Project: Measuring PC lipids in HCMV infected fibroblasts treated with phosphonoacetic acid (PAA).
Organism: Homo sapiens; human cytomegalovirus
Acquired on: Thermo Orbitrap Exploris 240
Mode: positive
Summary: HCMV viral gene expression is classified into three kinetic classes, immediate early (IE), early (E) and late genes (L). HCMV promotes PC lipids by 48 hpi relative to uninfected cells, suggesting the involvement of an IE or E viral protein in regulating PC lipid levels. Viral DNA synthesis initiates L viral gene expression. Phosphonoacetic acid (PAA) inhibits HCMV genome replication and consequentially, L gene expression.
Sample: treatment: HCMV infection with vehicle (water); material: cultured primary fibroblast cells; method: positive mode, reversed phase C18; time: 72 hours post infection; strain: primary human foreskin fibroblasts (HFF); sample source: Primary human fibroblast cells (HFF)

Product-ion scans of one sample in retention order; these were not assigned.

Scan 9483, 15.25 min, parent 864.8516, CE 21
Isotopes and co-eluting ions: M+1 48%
msms = [(94.940, 6), (97.101, 7), (102.947, 7), (105.070, 7), (112.005, 6), (170.154, 10), (184.169, 11), (200.202, 7), (202.180, 6), (347.287, 9), (369.352, 100), (401.754, 7), (558.519, 6), (631.077, 6), (635.024, 6), (739.640, 6)]

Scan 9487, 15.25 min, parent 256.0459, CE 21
msms = [(125.107, 8), (194.009, 59), (256.046, 100)]

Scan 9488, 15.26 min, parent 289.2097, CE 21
msms = [(58.977, 14), (88.112, 100), (99.872, 13), (142.824, 13), (203.086, 66)]

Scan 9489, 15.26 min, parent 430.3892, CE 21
msms = [(60.081, 10), (63.942, 3), (64.978, 10), (158.964, 100), (169.906, 3), (294.939, 4), (430.387, 8)]

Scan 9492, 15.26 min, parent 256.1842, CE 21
msms = [(125.107, 1), (194.009, 5), (256.184, 100)]

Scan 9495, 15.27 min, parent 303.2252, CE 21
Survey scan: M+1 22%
msms = [(88.112, 12), (102.128, 100), (237.029, 9), (296.775, 8)]

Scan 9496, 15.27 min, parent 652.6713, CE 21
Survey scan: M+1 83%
msms = [(88.112, 100), (163.003, 7), (209.168, 6), (300.225, 6), (308.936, 6), (355.441, 6), (430.005, 6), (549.785, 6), (565.567, 15), (580.119, 6), (652.675, 34)]

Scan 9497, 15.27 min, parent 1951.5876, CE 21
msms = [(154.804, 79), (390.494, 84), (531.731, 75), (622.569, 85), (693.237, 83), (833.395, 87), (900.750, 85), (939.041, 87), (1282.001, 100)]

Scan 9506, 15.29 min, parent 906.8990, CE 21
msms = [(111.843, 52), (355.071, 100), (429.090, 71), (430.089, 67), (869.937, 68)]

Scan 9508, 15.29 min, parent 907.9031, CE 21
msms = [(101.979, 51), (102.128, 50), (266.744, 61), (348.010, 56), (355.070, 100), (401.039, 62), (429.089, 73), (905.392, 57)]

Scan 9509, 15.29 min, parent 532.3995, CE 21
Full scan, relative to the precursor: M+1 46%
msms = [(87.114, 26), (102.901, 26), (104.925, 25), (142.122, 100), (192.816, 26), (239.744, 31), (289.105, 28), (347.907, 28)]

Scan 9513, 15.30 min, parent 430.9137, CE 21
msms = [(60.081, 10), (64.977, 8), (75.078, 4), (98.984, 5), (111.099, 4), (158.964, 100), (185.055, 4), (233.808, 3), (283.096, 3), (330.286, 4), (364.996, 3), (398.347, 3), (430.916, 15)]

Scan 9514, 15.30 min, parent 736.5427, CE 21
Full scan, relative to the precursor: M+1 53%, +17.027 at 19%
msms = [(97.079, 3), (178.134, 3), (180.000, 4), (261.232, 4), (268.901, 4), (297.135, 3), (318.093, 4), (341.262, 4), (382.834, 3), (485.001, 3), (496.526, 3), (551.327, 9), (607.389, 9), (663.454, 19), (736.542, 100)]

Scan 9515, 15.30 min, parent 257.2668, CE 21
msms = [(52.038, 1), (195.013, 3), (196.005, 2), (208.189, 1), (233.009, 1), (257.267, 100)]

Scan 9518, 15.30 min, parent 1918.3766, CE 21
msms = [(157.709, 90), (178.245, 81), (190.811, 82), (236.291, 87), (345.012, 90), (572.402, 100), (638.595, 85), (638.684, 88), (1133.899, 94)]

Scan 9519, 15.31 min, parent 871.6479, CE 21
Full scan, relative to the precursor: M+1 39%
msms = [(192.234, 14), (209.201, 100), (246.280, 14), (384.469, 14), (410.992, 15), (634.220, 14), (649.785, 14)]

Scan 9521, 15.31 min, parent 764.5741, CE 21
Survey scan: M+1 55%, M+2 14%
msms = [(102.128, 100), (764.574, 36)]

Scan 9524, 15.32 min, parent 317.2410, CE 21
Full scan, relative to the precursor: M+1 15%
msms = [(55.968, 10), (98.955, 11), (102.128, 100), (128.053, 10), (279.727, 10), (300.888, 10), (301.173, 10)]

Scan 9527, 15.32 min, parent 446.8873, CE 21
msms = [(79.928, 37), (96.097, 35), (137.999, 41), (149.024, 45), (165.076, 31), (174.938, 100), (177.798, 34), (187.077, 37), (276.305, 42), (280.713, 36), (326.370, 36), (330.202, 42)]

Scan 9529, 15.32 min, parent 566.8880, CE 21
msms = [(64.927, 32), (64.978, 35), (65.026, 30), (122.121, 29), (158.964, 74), (214.222, 29), (281.294, 57), (282.280, 66), (282.298, 51), (283.283, 69), (299.306, 53), (300.310, 98), (309.327, 35), (310.310, 86), (310.330, 40), (311.314, 100), (327.336, 69), (328.340, 47), (428.278, 35), (430.915, 69)]

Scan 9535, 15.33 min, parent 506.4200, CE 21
msms = [(89.876, 48), (116.107, 100), (133.885, 48), (135.121, 49), (169.907, 54)]

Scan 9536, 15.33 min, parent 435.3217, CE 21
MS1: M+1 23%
msms = [(68.997, 97), (72.068, 84), (87.060, 89), (119.840, 100), (127.844, 86), (228.830, 86), (310.911, 97)]

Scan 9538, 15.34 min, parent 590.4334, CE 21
msms = [(93.947, 12), (102.128, 100), (106.136, 13), (158.037, 14), (271.117, 13), (277.233, 13), (280.004, 12), (285.722, 16), (342.799, 13), (486.027, 12), (489.301, 12), (590.429, 46)]

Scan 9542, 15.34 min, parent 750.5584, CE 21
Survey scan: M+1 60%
msms = [(88.112, 100), (750.558, 60)]

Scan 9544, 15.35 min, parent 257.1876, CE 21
msms = [(50.965, 1), (62.979, 1), (77.974, 1), (195.012, 4), (196.005, 1), (203.085, 5), (257.188, 100)]

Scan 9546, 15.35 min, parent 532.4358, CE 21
msms = [(69.063, 32), (142.123, 100), (176.094, 29), (211.197, 29), (222.791, 28), (230.215, 38)]

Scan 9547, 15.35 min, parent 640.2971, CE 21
msms = [(102.128, 100), (103.131, 16), (129.850, 15), (202.791, 14), (204.781, 16), (265.851, 16), (322.730, 14), (353.415, 14), (366.093, 17), (471.777, 16), (555.072, 17), (629.270, 18)]

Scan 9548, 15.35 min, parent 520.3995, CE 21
msms = [(102.940, 78), (358.910, 100), (406.382, 91)]

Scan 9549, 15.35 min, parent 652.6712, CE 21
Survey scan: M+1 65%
msms = [(70.553, 16), (88.112, 100), (93.139, 17), (103.661, 15), (104.587, 18), (178.970, 15), (244.136, 15)]

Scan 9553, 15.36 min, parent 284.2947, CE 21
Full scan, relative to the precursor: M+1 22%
msms = [(284.055, 1), (284.295, 100)]

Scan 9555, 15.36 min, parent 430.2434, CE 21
msms = [(50.993, 4), (60.081, 11), (64.978, 11), (98.120, 4), (98.984, 10), (141.021, 5), (158.964, 100), (175.835, 5), (193.863, 5), (274.932, 5), (331.118, 5), (392.467, 5), (430.243, 61)]

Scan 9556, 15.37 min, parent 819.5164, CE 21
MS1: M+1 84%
msms = [(91.984, 52), (115.916, 50), (126.081, 43), (156.175, 100), (311.227, 46)]

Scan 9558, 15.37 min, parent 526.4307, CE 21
msms = [(89.060, 48), (133.086, 58), (139.085, 19), (177.112, 20), (185.869, 22), (209.118, 21), (327.201, 60), (439.203, 19), (526.435, 100)]

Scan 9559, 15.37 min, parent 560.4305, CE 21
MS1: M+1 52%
msms = [(96.929, 64), (158.964, 100), (170.154, 100), (288.037, 75), (513.147, 66), (550.199, 70)]

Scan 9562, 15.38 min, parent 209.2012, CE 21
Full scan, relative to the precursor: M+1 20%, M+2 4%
msms = [(149.023, 4), (167.034, 1), (209.201, 100)]

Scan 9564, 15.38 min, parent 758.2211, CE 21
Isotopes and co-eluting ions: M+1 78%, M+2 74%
msms = [(102.128, 4), (149.045, 10), (221.085, 6), (225.043, 4), (239.094, 5), (281.052, 18), (299.062, 26), (341.018, 9), (344.976, 4), (355.071, 15), (359.028, 14), (415.038, 12), (429.089, 12), (503.108, 15), (610.260, 3), (730.003, 3), (758.222, 100)]

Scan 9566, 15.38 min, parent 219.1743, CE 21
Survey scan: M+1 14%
msms = [(83.899, 2), (87.008, 2), (116.908, 2), (131.852, 2), (177.091, 3), (219.174, 100)]

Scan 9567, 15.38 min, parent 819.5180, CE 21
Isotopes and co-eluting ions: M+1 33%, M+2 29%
msms = [(90.018, 82), (114.071, 100), (156.191, 90), (281.021, 88), (423.198, 92), (461.955, 80)]

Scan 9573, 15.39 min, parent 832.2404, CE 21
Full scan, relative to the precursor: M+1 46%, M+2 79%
msms = [(102.012, 5), (102.054, 5), (170.191, 8), (171.194, 5), (221.085, 10), (239.094, 7), (281.051, 12), (299.062, 20), (351.112, 5), (353.771, 6), (355.070, 54), (359.030, 11), (415.036, 13), (429.091, 6), (503.106, 8), (627.202, 5), (658.819, 6), (801.631, 5), (832.239, 100)]

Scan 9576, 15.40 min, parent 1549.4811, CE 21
msms = [(157.500, 83), (159.565, 95), (162.411, 92), (175.276, 82), (189.536, 78), (189.655, 79), (264.599, 84), (639.303, 76), (798.593, 87), (1085.644, 79), (1323.227, 100), (1431.275, 94)]

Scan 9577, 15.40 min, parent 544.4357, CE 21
msms = [(64.978, 57), (84.875, 45), (135.081, 52), (158.964, 100), (224.020, 70), (227.083, 98), (297.209, 54), (339.072, 63)]

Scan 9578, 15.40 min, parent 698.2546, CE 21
msms = [(88.112, 20), (141.053, 19), (202.090, 33), (221.085, 38), (225.043, 25), (229.947, 20), (239.095, 40), (295.103, 60), (368.105, 20), (369.120, 30), (523.271, 17), (551.314, 19), (574.075, 19), (676.053, 18), (698.258, 100)]

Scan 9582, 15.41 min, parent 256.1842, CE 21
msms = [(88.076, 1), (125.107, 1), (157.079, 1), (194.009, 5), (256.184, 100)]

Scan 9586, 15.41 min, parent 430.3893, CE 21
msms = [(60.081, 11), (64.977, 11), (86.098, 4), (87.024, 3), (89.117, 3), (98.984, 4), (134.051, 4), (158.964, 100), (248.287, 4), (409.000, 4), (430.391, 7)]

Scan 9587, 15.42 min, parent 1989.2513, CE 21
msms = [(162.102, 81), (232.762, 84), (235.333, 81), (266.850, 80), (488.528, 91), (511.411, 92), (1250.071, 100), (1737.649, 83)]

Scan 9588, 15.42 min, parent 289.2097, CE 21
msms = [(60.215, 11), (66.519, 9), (68.065, 11), (72.737, 10), (88.112, 100)]

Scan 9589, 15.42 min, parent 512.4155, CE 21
msms = [(78.914, 25), (171.948, 25), (239.244, 24), (475.946, 24), (512.414, 100)]

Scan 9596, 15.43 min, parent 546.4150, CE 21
msms = [(141.160, 20), (156.138, 100), (395.987, 24), (485.361, 28), (512.066, 30)]

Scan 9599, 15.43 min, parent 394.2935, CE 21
msms = [(51.025, 34), (60.048, 35), (75.092, 40), (102.124, 35), (109.850, 40), (150.026, 52), (151.029, 35), (209.117, 100), (217.826, 34), (258.192, 34), (283.288, 36), (327.972, 33), (394.298, 54)]

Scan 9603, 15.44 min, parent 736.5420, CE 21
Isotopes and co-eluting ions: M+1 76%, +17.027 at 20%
msms = [(84.897, 3), (98.114, 3), (318.672, 3), (328.109, 3), (495.264, 4), (551.327, 5), (607.390, 11), (622.667, 3), (663.453, 11), (697.770, 3), (717.952, 3), (736.542, 100)]

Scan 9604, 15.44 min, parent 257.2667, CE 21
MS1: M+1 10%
msms = [(84.976, 1), (125.107, 1), (195.013, 3), (196.006, 1), (211.079, 1), (257.267, 100)]
